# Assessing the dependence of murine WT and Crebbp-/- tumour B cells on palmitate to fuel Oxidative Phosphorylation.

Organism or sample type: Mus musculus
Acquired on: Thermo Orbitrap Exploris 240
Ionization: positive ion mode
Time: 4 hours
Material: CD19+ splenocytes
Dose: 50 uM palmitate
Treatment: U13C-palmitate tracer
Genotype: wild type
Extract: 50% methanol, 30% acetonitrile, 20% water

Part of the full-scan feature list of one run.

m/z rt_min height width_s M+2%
117.038 8.48 1.0e5 7 -
119.044 8.48 1.0e5 6 -
290.073 8.48 8.5e4 6 -
426.103 8.48 8.2e4 6 -
313.041 8.48 7.6e4 10 -
346.136 8.48 6.0e4 6 -
158.033 8.48 5.3e4 6 -
308.197 8.48 5.2e4 18 -
291.059 8.50 8.1e4 7 -
392.107 8.50 6.7e4 9 -
290.055 8.50 5.8e4 6 -
286.201 8.50 4.7e4 128 -
425.099 8.51 5.9e4 7 -
133.061 8.51 5.6e4 10 -
216.159 8.51 5.0e4 140 -
416.028 8.51 5.0e4 27 -
123.100 8.51 4.8e4 38 -
178.009 8.53 3.5e5 13 -
389.097 8.53 1.4e5 13 -
181.019 8.53 1.1e5 11 -
390.100 8.53 6.8e4 11 -
197.041 8.53 6.0e4 19 -
305.029 8.53 5.9e4 9 -
237.076 8.53 5.1e4 13 -
569.210 8.53 5.0e4 7 -
336.147 8.53 4.8e4 11 -
283.227 8.53 4.7e4 31 -
137.055 8.55 8.0e5 7 -
336.140 8.55 2.5e5 9 -
180.015 8.55 1.4e5 15 -
245.113 8.55 1.2e5 8 -
391.103 8.55 7.6e4 16 -
318.177 8.55 7.0e4 7 -
358.122 8.56 2.8e5 8 -
213.148 8.56 5.1e4 25 -
142.098 8.56 4.6e4 11 -
547.228 8.56 4.5e4 5 -
175.119 8.59 6.2e4 37 -
125.038 8.59 5.6e4 36 -
383.205 8.61 5.9e4 12 -
